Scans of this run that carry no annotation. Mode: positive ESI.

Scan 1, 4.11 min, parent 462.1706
Dominant (>50%): 199.0871; 426.1565. Major (20-50%): 228.0767; 444.1669.

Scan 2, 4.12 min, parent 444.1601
Dominant (>50%): 199.0865; 426.1561. Major (20-50%): 228.0766; 444.1649. Minor (5-20%): 171.0908.

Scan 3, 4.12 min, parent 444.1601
Dominant (>50%): 171.0917. Major (20-50%): 199.0862. Minor (5-20%): 144.0807; 228.0760.

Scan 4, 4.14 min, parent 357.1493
Dominant (>50%): 275.1277; 293.1379. Minor (5-20%): 109.1006; 165.0181; 191.0331; 205.0494; 219.0647; 229.1224; 257.1178.

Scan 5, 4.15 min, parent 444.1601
Dominant (>50%): 199.0862; 426.1558. Major (20-50%): 228.0760; 444.1652. Trace (<5%): 171.0918.

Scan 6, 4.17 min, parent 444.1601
Dominant (>50%): 199.0861; 426.1555. Major (20-50%): 228.0763; 444.1641.

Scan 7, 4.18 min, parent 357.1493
Dominant (>50%): 275.1270; 293.1379. Minor (5-20%): 165.0181; 191.0331; 205.0482; 257.1173.

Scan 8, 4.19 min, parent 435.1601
Dominant (>50%): 271.1074; 417.1551. Minor (5-20%): 147.0535; 186.2226; 213.1021; 243.1115.

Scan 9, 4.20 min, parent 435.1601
Dominant (>50%): 183.0915; 243.1123. Major (20-50%): 199.1219; 225.1024. Minor (5-20%): 120.0814; 147.0542; 167.0583; 173.0706; 182.0963; 185.0703; 185.1051; 186.2202; 197.1076; 213.1029; 271.1085; 286.0970. Trace (<5%): 58.0649; 160.0742; 167.0718; 171.0888; 207.0910; 217.0596.

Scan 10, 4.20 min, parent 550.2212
Dominant (>50%): 440.1711. Major (20-50%): 213.1011; 532.2175. Minor (5-20%): 228.0746. Trace (<5%): 441.1758.

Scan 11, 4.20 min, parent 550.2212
Dominant (>50%): 185.1070; 213.1017. Minor (5-20%): 228.0761.

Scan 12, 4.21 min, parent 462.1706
Dominant (>50%): 199.0871; 426.1565. Major (20-50%): 228.0766; 444.1668.

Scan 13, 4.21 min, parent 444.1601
Dominant (>50%): 199.0868; 426.1557. Major (20-50%): 228.0771; 444.1663. Minor (5-20%): 171.0939. Trace (<5%): 187.0863; 213.1035.

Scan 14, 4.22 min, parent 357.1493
Dominant (>50%): 275.1274; 293.1379. Minor (5-20%): 67.0536; 109.1026; 165.0188; 183.0311; 189.1269; 191.0336; 205.0484; 257.1196. Trace (<5%): 179.0331; 207.1402.

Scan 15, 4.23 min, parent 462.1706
Dominant (>50%): 199.0865; 426.1560. Major (20-50%): 228.0763; 444.1663. Trace (<5%): 213.1017.

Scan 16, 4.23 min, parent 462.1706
Dominant (>50%): 199.0867. Minor (5-20%): 171.0917; 213.1017; 228.0765; 426.1548.

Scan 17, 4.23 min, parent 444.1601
Dominant (>50%): 199.0867; 426.1561. Major (20-50%): 228.0770; 444.1637. Minor (5-20%): 200.0916; 403.1191; 427.1537. Trace (<5%): 187.0883; 229.0832; 322.7185; 398.1603; 403.2782.

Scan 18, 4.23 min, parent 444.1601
Dominant (>50%): 171.0920. Major (20-50%): 199.0860. Minor (5-20%): 185.1071; 228.0754. Trace (<5%): 144.0808; 154.0659.

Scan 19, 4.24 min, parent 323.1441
Dominant (>50%): 287.1281. Major (20-50%): 305.1367. Minor (5-20%): 137.0974; 175.0401; 269.1171; 305.1003. Trace (<5%): 209.0440.

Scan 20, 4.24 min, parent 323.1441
Dominant (>50%): 287.1271. Minor (5-20%): 175.0367; 199.0367; 269.1146; 305.1029. Trace (<5%): 189.0553; 191.0326; 207.0621; 217.0475; 227.0634; 245.1189; 259.1297.

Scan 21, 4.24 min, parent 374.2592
Dominant (>50%): 174.1490. Major (20-50%): 173.1276; 201.1230. Minor (5-20%): 132.1012; 374.2646. Trace (<5%): 86.0958.

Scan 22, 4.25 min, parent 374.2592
Dominant (>50%): 86.0965; 132.1016; 173.1283. Major (20-50%): 174.1490; 201.1231. Minor (5-20%): 219.1340; 293.1369.

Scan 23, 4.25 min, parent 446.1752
Dominant (>50%): 428.1712. Minor (5-20%): 199.0865; 230.0929.

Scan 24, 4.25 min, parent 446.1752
Dominant (>50%): 199.0865. Major (20-50%): 230.0929. Minor (5-20%): 171.0917; 428.1710. Trace (<5%): 410.1618.

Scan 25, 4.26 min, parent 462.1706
Dominant (>50%): 199.0867; 426.1563. Major (20-50%): 228.0771; 444.1670. Minor (5-20%): 187.0862; 213.1025.

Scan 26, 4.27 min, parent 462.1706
Dominant (>50%): 199.0865. Minor (5-20%): 171.0916; 213.1020; 228.0756; 426.1556.

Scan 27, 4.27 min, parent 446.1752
Dominant (>50%): 428.1711. Major (20-50%): 199.0857. Minor (5-20%): 230.0927.

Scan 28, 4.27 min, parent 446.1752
Dominant (>50%): 199.0862. Major (20-50%): 230.0923. Minor (5-20%): 171.0922; 410.1618; 428.1705. Trace (<5%): 400.1762.

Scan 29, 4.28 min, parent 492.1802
Dominant (>50%): 229.0975; 456.1661; 474.1765. Minor (5-20%): 228.0754; 457.1683; 492.1856.

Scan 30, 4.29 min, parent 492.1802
Dominant (>50%): 199.0866; 201.1023; 229.0972. Major (20-50%): 183.0916. Minor (5-20%): 185.1075; 200.0875; 213.1026; 228.0753. Trace (<5%): 156.0810; 226.0602.

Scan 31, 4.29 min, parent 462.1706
Dominant (>50%): 199.0861; 426.1555. Major (20-50%): 228.0780; 444.1665. Minor (5-20%): 462.1734. Trace (<5%): 427.1589.

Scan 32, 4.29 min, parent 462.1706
Dominant (>50%): 199.0866. Minor (5-20%): 171.0903; 213.1018; 228.0763; 240.0743; 426.1559.

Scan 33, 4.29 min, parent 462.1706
Dominant (>50%): 171.0914. Major (20-50%): 199.0869. Minor (5-20%): 185.1078; 228.0768. Trace (<5%): 144.0799; 213.1008.

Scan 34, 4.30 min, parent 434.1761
Dominant (>50%): 305.1038; 349.1170. Major (20-50%): 331.0823; 348.1086; 365.1116. Minor (5-20%): 261.0769; 273.0767; 277.1081; 289.0714; 293.1029; 304.0944; 316.0838; 320.1141; 332.0902; 402.1562. Trace (<5%): 321.0978; 417.1788.

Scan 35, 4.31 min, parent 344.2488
Dominant (>50%): 86.0965; 132.1015. Major (20-50%): 143.1171; 174.1490. Minor (5-20%): 171.1113.

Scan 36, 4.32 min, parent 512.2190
Dominant (>50%): 234.1114; 397.1872; 494.2174. Major (20-50%): 147.0783; 398.1912; 476.2060. Minor (5-20%): 164.0838; 215.1042; 261.1123; 378.1667; 380.1828; 430.2003; 458.1960. Trace (<5%): 135.1136; 235.1169; 359.1501; 390.1650; 418.1620.

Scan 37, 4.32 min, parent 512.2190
Dominant (>50%): 234.1119. Minor (5-20%): 93.0696; 121.0645; 147.0797; 164.0826; 199.1111; 397.1923; 494.2163. Trace (<5%): 378.1702.

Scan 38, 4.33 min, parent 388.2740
Dominant (>50%): 174.1488. Major (20-50%): 187.1445; 215.1383. Minor (5-20%): 86.0960; 275.1938; 287.2314; 379.0962. Trace (<5%): 328.2199.

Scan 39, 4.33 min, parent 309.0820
Dominant (>50%): 291.0762. Major (20-50%): 263.0814. Minor (5-20%): 291.1230. Trace (<5%): 93.0694.

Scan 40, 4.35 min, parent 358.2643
Dominant (>50%): 174.1486. Major (20-50%): 185.1274. Minor (5-20%): 86.0965; 132.1010; 157.1329; 245.1846; 358.2667.

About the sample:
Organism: Penicillium atrosanguineum
Mass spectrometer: 6545 Q-TOF LC/MS
Preparation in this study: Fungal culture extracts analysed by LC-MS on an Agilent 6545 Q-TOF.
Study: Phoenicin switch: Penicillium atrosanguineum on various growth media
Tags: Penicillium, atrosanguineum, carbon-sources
